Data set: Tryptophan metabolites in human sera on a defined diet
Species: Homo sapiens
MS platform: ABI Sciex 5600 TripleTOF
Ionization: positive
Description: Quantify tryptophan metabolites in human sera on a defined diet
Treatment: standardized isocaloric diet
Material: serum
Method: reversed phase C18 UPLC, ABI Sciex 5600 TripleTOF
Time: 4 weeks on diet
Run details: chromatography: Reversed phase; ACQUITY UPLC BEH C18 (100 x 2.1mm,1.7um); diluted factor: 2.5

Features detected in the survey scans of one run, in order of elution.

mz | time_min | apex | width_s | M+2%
139.051 | 8.01 | 8.9e1 | 18 | -
172.010 | 8.01 | 8.5e1 | 28 | -
125.997 | 8.01 | 8.5e1 | 39 | -
111.974 | 8.01 | 8.4e1 | 28 | -
81.943 | 8.01 | 8.2e1 | 11 | -
253.206 | 8.01 | 7.5e1 | 28 | -
86.102 | 8.01 | 7.2e1 | 60 | -
381.322 | 8.01 | 7.0e1 | 21 | -
160.975 | 8.01 | 6.9e1 | 14 | -
224.117 | 8.01 | 6.5e1 | 16 | -
109.110 | 8.05 | 5.5e2 | 12 | -
233.103 | 8.05 | 3.8e2 | 9 | -
149.073 | 8.05 | 1.5e2 | 9 | -
138.107 | 8.05 | 9.4e1 | 25 | -
85.001 | 8.05 | 7.6e1 | 64 | -
155.121 | 8.09 | 4.2e2 | 12 | -
355.110 | 8.09 | 2.6e2 | 14 | -
257.164 | 8.09 | 2.6e2 | 25 | -
137.145 | 8.09 | 1.8e2 | 16 | -
161.027 | 8.09 | 1.7e2 | 18 | -
207.156 | 8.09 | 1.5e2 | 16 | -
128.081 | 8.09 | 1.4e2 | 14 | -
234.116 | 8.09 | 1.2e2 | 18 | -
102.021 | 8.09 | 9.4e1 | 55 | -
116.984 | 8.09 | 8.7e1 | 34 | -
171.097 | 8.09 | 6.9e1 | 16 | -
82.019 | 8.09 | 4.8e1 | 28 | -
191.090 | 8.13 | 6.6e2 | 9 | -
151.091 | 8.13 | 3.1e2 | 32 | -
209.101 | 8.13 | 2.4e2 | 14 | -
84.003 | 8.13 | 1.7e2 | 39 | -
209.137 | 8.13 | 1.5e2 | 30 | -
74.065 | 8.13 | 7.7e1 | 175 | -
68.998 | 8.13 | 6.5e1 | 32 | -
249.139 | 8.13 | 5.8e1 | 28 | -
79.004 | 8.13 | 5.6e1 | 28 | -
245.166 | 8.17 | 4.8e2 | 12 | -
181.142 | 8.17 | 4.7e2 | 9 | -
139.087 | 8.17 | 4.4e2 | 9 | -
163.128 | 8.17 | 2.8e2 | 12 | -
171.015 | 8.17 | 1.5e2 | 14 | -
225.982 | 8.17 | 1.5e2 | 51 | -
188.076 | 8.17 | 1.4e2 | 37 | -
400.338 | 8.17 | 1.4e2 | 14 | -
138.993 | 8.17 | 1.3e2 | 32 | -
101.949 | 8.17 | 1.3e2 | 14 | -
262.887 | 8.17 | 1.1e2 | 18 | -
157.099 | 8.17 | 1.1e2 | 16 | -
221.177 | 8.17 | 1.1e2 | 28 | -
193.103 | 8.17 | 9.6e1 | 18 | -
112.084 | 8.17 | 8.9e1 | 16 | -
341.196 | 8.17 | 5.6e1 | 21 | -
121.076 | 8.17 | 5.1e1 | 14 | -
130.019 | 8.17 | 4.5e1 | 14 | -
311.181 | 8.20 | 2.9e2 | 14 | -
200.184 | 8.20 | 1.1e2 | 14 | -
100.083 | 8.20 | 7.0e1 | 48 | -
169.138 | 8.20 | 6.9e1 | 21 | -
75.049 | 8.20 | 5.4e1 | 18 | -
213.172 | 8.24 | 8.5e1 | 14 | -
170.134 | 8.24 | 7.5e1 | 18 | -
237.136 | 8.28 | 2.5e2 | 21 | -
281.169 | 8.28 | 2.4e2 | 18 | -
141.003 | 8.28 | 1.2e2 | 28 | -
419.275 | 8.28 | 7.1e1 | 18 | -
449.325 | 8.32 | 7.1e2 | 11 | -
300.176 | 8.32 | 4.8e2 | 11 | -
427.341 | 8.32 | 4.0e2 | 9 | -
239.152 | 8.32 | 3.6e2 | 9 | -
213.132 | 8.32 | 3.6e2 | 18 | -
159.979 | 8.32 | 3.3e2 | 18 | -
187.079 | 8.32 | 3.2e2 | 23 | -
203.074 | 8.32 | 3.0e2 | 23 | -
221.138 | 8.32 | 2.7e2 | 14 | -
241.279 | 8.32 | 2.5e2 | 41 | -
223.119 | 8.32 | 2.3e2 | 11 | -
101.068 | 8.32 | 2.1e2 | 14 | -
336.167 | 8.32 | 2.1e2 | 18 | -
165.106 | 8.32 | 2.1e2 | 11 | -
302.177 | 8.32 | 2.0e2 | 25 | -
183.120 | 8.32 | 2.0e2 | 23 | -
371.358 | 8.32 | 2.0e2 | 37 | -
125.974 | 8.32 | 1.7e2 | 11 | -
126.067 | 8.32 | 1.7e2 | 48 | -
241.128 | 8.32 | 1.5e2 | 14 | -
253.136 | 8.32 | 1.4e2 | 16 | -
136.124 | 8.32 | 1.4e2 | 51 | -
258.916 | 8.32 | 1.2e2 | 14 | -
201.110 | 8.32 | 1.2e2 | 21 | -
101.972 | 8.32 | 1.2e2 | 39 | -
127.050 | 8.32 | 1.2e2 | 48 | -
85.948 | 8.32 | 1.1e2 | 39 | -
137.074 | 8.32 | 1.1e2 | 41 | -
337.204 | 8.32 | 9.7e1 | 18 | -
140.001 | 8.32 | 9.1e1 | 21 | -
133.941 | 8.32 | 8.9e1 | 32 | -
113.069 | 8.32 | 8.9e1 | 37 | -
91.512 | 8.32 | 8.6e1 | 53 | -
113.116 | 8.32 | 8.2e1 | 18 | -
113.045 | 8.32 | 8.2e1 | 46 | -
116.079 | 8.32 | 6.9e1 | 25 | -
108.970 | 8.32 | 5.4e1 | 23 | -
278.204 | 8.36 | 5.2e2 | 14 | -
95.093 | 8.36 | 4.1e2 | 9 | -
93.077 | 8.36 | 3.7e2 | 14 | -
81.076 | 8.36 | 3.6e2 | 14 | -
97.073 | 8.36 | 3.0e2 | 7 | -
55.011 | 8.36 | 2.7e2 | 64 | -
71.934 | 8.36 | 2.1e2 | 80 | -
221.176 | 8.36 | 1.3e2 | 18 | -
256.219 | 8.40 | 1.4e2 | 14 | -
163.090 | 8.40 | 1.3e2 | 25 | -
365.285 | 8.43 | 5.4e2 | 14 | -
191.125 | 8.43 | 1.3e2 | 46 | -
135.958 | 8.43 | 8.2e1 | 39 | -
118.948 | 8.43 | 6.6e1 | 32 | -
59.053 | 8.43 | 6.5e1 | 23 | -
90.954 | 8.43 | 6.2e1 | 74 | -
251.153 | 8.51 | 4.1e2 | 12 | -
271.182 | 8.51 | 3.1e2 | 23 | -
97.973 | 8.51 | 2.7e2 | 28 | -
111.090 | 8.51 | 1.6e2 | 32 | -
309.263 | 8.51 | 1.5e2 | 18 | -
70.996 | 8.51 | 9.6e1 | 39 | -
154.103 | 8.51 | 8.8e1 | 32 | -
145.064 | 8.51 | 8.7e1 | 23 | -
293.169 | 8.55 | 6.9e2 | 18 | -
220.136 | 8.55 | 6.6e2 | 14 | -
113.974 | 8.55 | 6.1e2 | 9 | -
173.096 | 8.55 | 6.1e2 | 21 | -
300.179 | 8.55 | 5.7e2 | 9 | -
279.190 | 8.55 | 5.5e2 | 16 | -
117.970 | 8.55 | 5.0e2 | 11 | -
100.965 | 8.55 | 4.8e2 | 7 | -
190.954 | 8.55 | 4.6e2 | 14 | -
195.932 | 8.55 | 4.4e2 | 18 | -
236.965 | 8.55 | 4.3e2 | 9 | -
194.137 | 8.55 | 3.6e2 | 23 | -
114.981 | 8.55 | 3.6e2 | 16 | -
158.168 | 8.55 | 3.5e2 | 9 | -
132.015 | 8.55 | 3.4e2 | 9 | -
371.145 | 8.55 | 2.8e2 | 41 | -
123.107 | 8.55 | 2.5e2 | 14 | -
225.282 | 8.55 | 2.2e2 | 18 | -
98.069 | 8.55 | 2.2e2 | 7 | -
128.981 | 8.55 | 2.1e2 | 23 | -
147.129 | 8.55 | 1.8e2 | 9 | -
94.072 | 8.55 | 1.6e2 | 25 | -
183.122 | 8.55 | 1.5e2 | 18 | -
177.144 | 8.55 | 1.5e2 | 14 | -
273.200 | 8.59 | 6.3e2 | 21 | -
79.060 | 8.59 | 1.1e2 | 25 | -
199.191 | 8.59 | 8.2e1 | 21 | -
327.115 | 8.59 | 7.2e1 | 25 | -
351.345 | 8.59 | 7.0e1 | 32 | -
193.143 | 8.63 | 7.3e2 | 11 | -
253.173 | 8.63 | 6.5e2 | 11 | -
172.994 | 8.63 | 5.7e2 | 25 | -
205.108 | 8.63 | 4.2e2 | 16 | -
110.069 | 8.63 | 3.0e2 | 18 | -
165.144 | 8.63 | 3.0e2 | 9 | -
153.141 | 8.63 | 2.9e2 | 18 | -
142.979 | 8.63 | 2.8e2 | 25 | -
215.148 | 8.63 | 2.6e2 | 21 | -
137.999 | 8.63 | 1.4e2 | 37 | -
169.141 | 8.63 | 1.1e2 | 14 | -
153.106 | 8.66 | 6.4e2 | 9 | -
135.092 | 8.66 | 4.7e2 | 9 | -
298.105 | 8.66 | 4.5e2 | 11 | -
107.094 | 8.66 | 4.4e2 | 16 | -
268.026 | 8.66 | 2.8e2 | 9 | -
353.293 | 8.66 | 1.9e2 | 14 | -
392.334 | 8.66 | 1.4e2 | 28 | -
249.138 | 8.70 | 5.7e2 | 14 | -
272.175 | 8.70 | 5.2e2 | 21 | -
209.138 | 8.70 | 3.7e2 | 28 | -
208.004 | 8.70 | 2.9e2 | 16 | -
263.157 | 8.70 | 2.7e2 | 32 | -
375.281 | 8.70 | 2.2e2 | 18 | -
181.102 | 8.70 | 2.1e2 | 16 | -
218.132 | 8.70 | 1.8e2 | 18 | -
167.123 | 8.70 | 1.7e2 | 32 | -
223.157 | 8.70 | 1.5e2 | 16 | -
325.199 | 8.70 | 1.4e2 | 23 | -
109.074 | 8.70 | 9.2e1 | 23 | -
370.399 | 8.70 | 8.5e1 | 18 | -
355.149 | 8.70 | 8.3e1 | 25 | -
133.113 | 8.70 | 7.6e1 | 57 | -
243.909 | 8.70 | 7.5e1 | 32 | -
155.121 | 8.74 | 4.3e2 | 9 | -
195.121 | 8.74 | 4.3e2 | 7 | -
185.138 | 8.74 | 4.1e2 | 25 | -
205.142 | 8.74 | 1.9e2 | 9 | -
163.128 | 8.74 | 1.8e2 | 25 | -
203.127 | 8.74 | 1.7e2 | 23 | -
295.185 | 8.78 | 6.1e2 | 14 | -
121.112 | 8.78 | 5.1e2 | 9 | -
239.264 | 8.78 | 1.9e2 | 18 | -
94.973 | 8.78 | 1.8e2 | 16 | -
175.130 | 8.78 | 1.6e2 | 14 | -
140.081 | 8.78 | 1.6e2 | 9 | -
111.127 | 8.78 | 1.5e2 | 11 | -
110.970 | 8.78 | 1.3e2 | 9 | -
158.132 | 8.78 | 1.2e2 | 9 | -
227.083 | 8.82 | 5.7e2 | 9 | -
213.171 | 8.82 | 2.8e2 | 9 | -
139.019 | 8.82 | 2.6e2 | 12 | -
271.146 | 8.82 | 1.1e2 | 23 | -
315.215 | 8.86 | 2.3e2 | 21 | -
279.124 | 8.86 | 2.2e2 | 18 | -
254.174 | 8.86 | 1.6e2 | 18 | -
268.133 | 8.86 | 1.6e2 | 23 | -
201.133 | 8.86 | 1.4e2 | 25 | -
239.153 | 8.86 | 1.4e2 | 25 | -
161.027 | 8.86 | 1.3e2 | 76 | -
97.963 | 8.86 | 1.3e2 | 16 | -
261.176 | 8.86 | 1.1e2 | 18 | -
115.950 | 8.86 | 1.1e2 | 14 | -
141.082 | 8.86 | 1.0e2 | 16 | -
178.141 | 8.86 | 9.2e1 | 60 | -
177.108 | 8.86 | 7.7e1 | 28 | -
201.029 | 8.86 | 5.8e1 | 32 | -
169.139 | 8.93 | 1.7e2 | 18 | -
108.970 | 8.93 | 3.4e1 | 16 | -
172.150 | 8.97 | 2.8e2 | 11 | -
56.968 | 8.97 | 1.4e2 | 129 | -
141.001 | 8.97 | 1.2e2 | 30 | -
138.068 | 8.97 | 5.6e1 | 23 | -
75.049 | 8.97 | 4.0e1 | 14 | -
155.096 | 9.01 | 1.6e2 | 7 | -
151.090 | 9.01 | 1.6e2 | 21 | -
137.144 | 9.01 | 1.5e2 | 16 | -
200.094 | 9.01 | 8.8e1 | 18 | -
101.948 | 9.01 | 7.0e1 | 32 | -
139.088 | 9.01 | 6.8e1 | 23 | -
99.089 | 9.01 | 6.2e1 | 21 | -
104.079 | 9.01 | 4.7e1 | 11 | -
147.130 | 9.05 | 4.1e2 | 12 | -
121.111 | 9.05 | 2.4e2 | 14 | -
95.093 | 9.05 | 2.2e2 | 16 | -
81.075 | 9.05 | 1.6e2 | 21 | -
55.013 | 9.05 | 1.5e2 | 23 | -
85.071 | 9.05 | 1.3e2 | 9 | -
297.200 | 9.05 | 9.8e1 | 14 | -
165.143 | 9.09 | 5.9e2 | 12 | -
240.183 | 9.09 | 4.7e2 | 14 | -
195.120 | 9.09 | 1.5e2 | 25 | -
279.151 | 9.09 | 1.2e2 | 14 | -
238.145 | 9.09 | 8.1e1 | 12 | -
169.101 | 9.09 | 8.0e1 | 16 | -
105.078 | 9.09 | 7.5e1 | 14 | -
277.173 | 9.12 | 3.9e2 | 16 | -
237.172 | 9.12 | 2.4e2 | 16 | -
249.136 | 9.12 | 1.1e2 | 18 | -
177.073 | 9.12 | 7.7e1 | 32 | -
258.914 | 9.12 | 7.1e1 | 23 | -
101.972 | 9.16 | 1.5e2 | 51 | -
144.115 | 9.16 | 1.1e2 | 60 | -
114.064 | 9.16 | 5.5e1 | 12 | -
140.000 | 9.16 | 5.2e1 | 34 | -
186.240 | 9.16 | 4.5e1 | 32 | -
119.096 | 9.20 | 7.2e2 | 12 | -
463.344 | 9.20 | 2.1e2 | 21 | -
252.129 | 9.20 | 1.3e2 | 14 | -
136.125 | 9.20 | 1.0e2 | 55 | -
274.117 | 9.20 | 9.0e1 | 28 | -
143.094 | 9.20 | 8.7e1 | 25 | -
110.018 | 9.20 | 8.1e1 | 120 | -
163.090 | 9.20 | 7.7e1 | 30 | -
158.096 | 9.20 | 7.2e1 | 34 | -
261.139 | 9.20 | 6.9e1 | 18 | -
144.010 | 9.20 | 6.2e1 | 16 | -
225.172 | 9.20 | 5.7e1 | 16 | -
86.066 | 9.20 | 5.4e1 | 37 | -
315.273 | 9.28 | 5.2e2 | 18 | -
281.168 | 9.28 | 2.1e2 | 18 | -
221.139 | 9.28 | 1.3e2 | 23 | -
61.011 | 9.28 | 1.1e2 | 99 | -
137.073 | 9.28 | 1.0e2 | 18 | -
131.979 | 9.28 | 9.9e1 | 32 | -
98.991 | 9.28 | 8.2e1 | 60 | -
267.150 | 9.28 | 8.2e1 | 41 | -
188.074 | 9.28 | 7.1e1 | 28 | -
90.953 | 9.28 | 6.6e1 | 46 | -
265.172 | 9.32 | 1.1e2 | 34 | -
255.187 | 9.35 | 6.3e2 | 9 | -
293.227 | 9.35 | 3.7e2 | 16 | -
297.201 | 9.35 | 2.1e2 | 11 | -
177.145 | 9.35 | 2.0e2 | 12 | -
337.201 | 9.35 | 1.9e2 | 14 | -
325.199 | 9.35 | 1.6e2 | 23 | -
159.131 | 9.35 | 1.5e2 | 9 | -
227.152 | 9.35 | 9.3e1 | 28 | -
97.073 | 9.35 | 7.6e1 | 34 | -
182.981 | 9.35 | 7.2e1 | 41 | -
56.014 | 9.35 | 4.9e1 | 53 | -
79.004 | 9.35 | 4.5e1 | 30 | -
81.943 | 9.35 | 4.0e1 | 25 | -
352.353 | 9.39 | 5.8e2 | 11 | -
126.974 | 9.39 | 5.1e2 | 44 | -
195.158 | 9.39 | 3.3e2 | 12 | -
279.192 | 9.39 | 2.6e2 | 14 | -
234.117 | 9.39 | 2.5e2 | 14 | -
283.148 | 9.39 | 2.2e2 | 11 | -
122.975 | 9.39 | 2.1e2 | 9 | -
351.215 | 9.39 | 1.5e2 | 18 | -
125.978 | 9.39 | 1.4e2 | 7 | -
305.189 | 9.39 | 1.4e2 | 14 | -
87.950 | 9.39 | 1.4e2 | 30 | -
191.954 | 9.39 | 1.2e2 | 21 | -
126.067 | 9.39 | 1.2e2 | 34 | -
392.337 | 9.39 | 1.1e2 | 9 | -
383.341 | 9.39 | 1.1e2 | 28 | -
119.966 | 9.39 | 1.0e2 | 16 | -
93.077 | 9.39 | 1.0e2 | 16 | -
101.068 | 9.39 | 8.2e1 | 34 | -
102.963 | 9.39 | 7.0e1 | 30 | -
112.085 | 9.39 | 5.5e1 | 30 | -
135.959 | 9.39 | 5.4e1 | 23 | -
87.050 | 9.43 | 6.7e2 | 9 | -
315.214 | 9.43 | 4.7e2 | 16 | -
241.169 | 9.43 | 4.4e2 | 16 | -
171.014 | 9.43 | 1.2e2 | 12 | -
353.290 | 9.43 | 8.6e1 | 21 | -
184.120 | 9.43 | 7.4e1 | 25 | -
127.087 | 9.43 | 7.2e1 | 23 | -
243.913 | 9.43 | 6.4e1 | 25 | -
59.052 | 9.43 | 5.9e1 | 25 | -
99.052 | 9.47 | 2.1e2 | 12 | -
167.124 | 9.47 | 1.4e2 | 28 | -
158.018 | 9.47 | 1.0e2 | 62 | -
134.084 | 9.47 | 9.6e1 | 34 | -
171.097 | 9.47 | 9.3e1 | 30 | -
125.997 | 9.47 | 6.7e1 | 25 | -
165.108 | 9.51 | 2.4e2 | 16 | -
68.998 | 9.51 | 5.3e1 | 41 | -
86.103 | 9.51 | 5.2e1 | 41 | -
83.946 | 9.51 | 3.8e1 | 21 | -
143.972 | 9.55 | 3.8e2 | 14 | -
117.969 | 9.55 | 3.2e2 | 11 | -
145.966 | 9.55 | 2.8e2 | 14 | -
140.999 | 9.55 | 2.7e2 | 14 | -
139.123 | 9.55 | 2.7e2 | 11 | -
99.959 | 9.55 | 2.5e2 | 9 | -
155.096 | 9.55 | 2.3e2 | 23 | -
127.050 | 9.55 | 2.1e2 | 18 | -
116.984 | 9.55 | 2.0e2 | 9 | -
294.277 | 9.55 | 1.6e2 | 18 | -
99.087 | 9.55 | 4.6e1 | 16 | -
117.945 | 9.58 | 7.0e2 | 106 | -
232.162 | 9.58 | 4.4e2 | 9 | -
311.222 | 9.58 | 2.8e2 | 16 | -
369.233 | 9.58 | 2.7e2 | 14 | -
270.236 | 9.58 | 2.4e2 | 16 | -
197.174 | 9.58 | 7.7e1 | 11 | -
97.962 | 9.62 | 6.2e2 | 9 | -
205.108 | 9.62 | 5.7e2 | 11 | -
108.089 | 9.62 | 3.2e2 | 34 | -
140.082 | 9.62 | 2.6e2 | 37 | -
253.133 | 9.62 | 2.1e2 | 18 | -
128.082 | 9.62 | 2.0e2 | 21 | -
217.180 | 9.62 | 2.0e2 | 16 | -
70.996 | 9.62 | 1.5e2 | 97 | -
100.083 | 9.62 | 1.3e2 | 34 | -
209.104 | 9.62 | 1.3e2 | 9 | -
183.121 | 9.62 | 1.2e2 | 21 | -
133.940 | 9.62 | 1.0e2 | 39 | -
351.345 | 9.62 | 8.3e1 | 46 | -
155.122 | 9.66 | 5.8e2 | 9 | -
355.151 | 9.66 | 5.2e2 | 16 | -
352.287 | 9.66 | 2.9e2 | 28 | -
195.121 | 9.66 | 1.9e2 | 9 | -
258.126 | 9.66 | 6.4e1 | 18 | -
111.090 | 9.70 | 4.4e2 | 9 | -
83.091 | 9.70 | 3.0e2 | 14 | -
139.088 | 9.70 | 2.7e2 | 9 | -
369.198 | 9.70 | 2.3e2 | 14 | -
208.158 | 9.70 | 1.7e2 | 7 | -
151.124 | 9.70 | 1.7e2 | 21 | -
199.192 | 9.70 | 1.1e2 | 23 | -
271.183 | 9.70 | 9.6e1 | 21 | -
249.135 | 9.70 | 9.2e1 | 18 | -
115.950 | 9.70 | 7.7e1 | 28 | -
315.170 | 9.74 | 7.0e2 | 16 | -
223.157 | 9.74 | 2.3e2 | 21 | -
130.099 | 9.78 | 1.6e2 | 18 | -
285.200 | 9.81 | 6.7e2 | 12 | -
355.215 | 9.81 | 6.5e2 | 25 | -
263.154 | 9.81 | 2.8e2 | 25 | -
191.126 | 9.81 | 2.0e2 | 18 | -
72.941 | 9.81 | 1.9e2 | 83 | -
299.219 | 9.81 | 1.3e2 | 18 | -
85.001 | 9.81 | 9.1e1 | 99 | -
67.032 | 9.81 | 8.3e1 | 37 | -
171.164 | 9.81 | 6.1e1 | 60 | -
223.089 | 9.81 | 5.4e1 | 37 | -
111.053 | 9.81 | 5.2e1 | 14 | -
139.124 | 9.89 | 6.7e2 | 11 | -
369.232 | 9.89 | 3.3e2 | 9 | -
121.111 | 9.89 | 2.9e2 | 11 | -
